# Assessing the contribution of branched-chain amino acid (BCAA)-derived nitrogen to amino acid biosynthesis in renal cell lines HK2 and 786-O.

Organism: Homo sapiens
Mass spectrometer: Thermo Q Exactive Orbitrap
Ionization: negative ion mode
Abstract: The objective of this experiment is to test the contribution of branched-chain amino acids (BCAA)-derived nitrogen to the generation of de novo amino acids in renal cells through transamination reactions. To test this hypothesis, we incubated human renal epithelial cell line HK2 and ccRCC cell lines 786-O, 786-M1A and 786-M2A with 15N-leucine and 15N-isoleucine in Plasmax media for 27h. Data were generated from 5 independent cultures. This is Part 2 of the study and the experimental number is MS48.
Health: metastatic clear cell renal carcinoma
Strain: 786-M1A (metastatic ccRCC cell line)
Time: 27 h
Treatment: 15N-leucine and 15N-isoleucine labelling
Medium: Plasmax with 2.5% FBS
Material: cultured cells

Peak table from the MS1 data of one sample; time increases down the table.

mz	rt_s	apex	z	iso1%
513.109	308	7.0e4	-	-
414.169	308	5.5e4	-	-
203.113	308	5.4e4	-	-
219.210	308	5.3e4	-	-
142.066	308	5.2e4	-	-
159.066	309	7.2e4	-	-
149.045	309	5.6e4	-	-
125.900	310	2.4e5	-	-
292.891	310	7.6e4	-	-
154.947	312	7.6e5	-	-
105.936	312	6.1e5	-	-
95.980	312	3.3e5	-	-
92.025	312	5.2e4	-	-
138.019	313	6.0e5	-	-
180.033	313	1.0e5	-	-
105.019	315	2.2e5	-	-
78.919	315	1.5e5	-	-
476.984	315	7.9e4	-	-
130.095	315	5.2e4	-	-
85.029	317	2.4e5	-	-
157.123	319	9.5e5	-	-
80.917	322	4.0e5	-	-
78.919	322	3.1e5	-	-
272.882	323	2.0e5	-	-
167.851	324	5.3e5	-	-
78.919	327	5.3e5	-	-
243.061	327	1.5e5	-	-
251.779	328	9.2e4	-	-
160.849	328	9.2e4	-	-
80.917	329	7.5e5	-	-
249.781	329	1.7e5	-	-
146.082	329	9.4e4	-	-
312.913	329	8.2e4	-	-
167.851	331	7.9e5	-	-
129.092	331	5.4e5	-	-
222.764	331	4.5e5	-	-
96.977	331	2.5e5	-	-
220.766	331	1.6e5	-	-
256.784	331	1.1e5	-	-
219.164	331	9.0e4	-	-
400.867	331	9.0e4	-	-
226.760	331	8.2e4	-	-
247.783	331	8.1e4	-	-
300.008	332	2.2e5	1	12
334.895	332	1.8e5	-	-
135.029	333	9.7e5	-	-
184.967	333	1.8e5	-	-
258.781	333	1.7e5	-	-
260.780	333	1.1e5	-	-
267.747	333	7.9e4	-	-
158.851	333	6.4e4	-	-
268.924	333	6.0e4	-	-
331.860	333	5.3e4	-	-
252.883	335	7.9e5	-	-
78.919	335	7.2e5	-	-
332.858	335	3.4e5	1	16
224.762	335	3.0e5	-	-
117.068	335	2.3e5	-	-
260.979	335	1.2e5	-	-
256.878	335	6.2e4	-	-
142.917	336	5.3e5	-	-
258.981	336	1.2e5	-	-
138.019	337	5.8e5	-	-
206.949	337	9.4e4	-	-
255.881	337	9.3e4	-	-
269.745	337	5.3e4	-	-
80.917	340	8.8e5	-	-
254.881	340	7.9e5	-	-
140.919	340	5.3e5	-	-
214.832	340	3.6e5	-	-
330.861	340	3.5e5	-	-
212.834	340	3.2e5	-	-
127.897	340	2.2e5	-	-
216.830	340	1.7e5	-	-
298.086	340	1.3e5	-	-
290.036	340	1.2e5	-	-
156.063	340	7.6e4	-	-
266.740	340	5.4e4	-	-
165.894	341	3.6e5	-	-
163.896	341	3.1e5	1	10
85.029	341	2.5e5	-	-
182.824	341	1.4e5	-	-
253.883	341	9.2e4	-	-
184.822	341	8.0e4	-	-
180.826	341	7.6e4	-	-
220.007	341	7.6e4	-	-
255.132	341	5.7e4	-	-
221.800	342	1.7e5	-	-
263.182	342	1.3e5	-	-
164.114	342	8.0e4	-	-
208.104	342	6.0e4	-	-
117.068	344	3.1e5	-	-
223.797	344	2.5e5	-	-
225.795	344	1.3e5	-	-
271.232	344	8.3e4	-	-
121.029	345	7.1e5	-	-
176.027	346	5.0e4	-	-
269.054	346	5.0e4	-	-
176.817	347	3.4e5	-	-
184.077	347	7.3e4	-	-
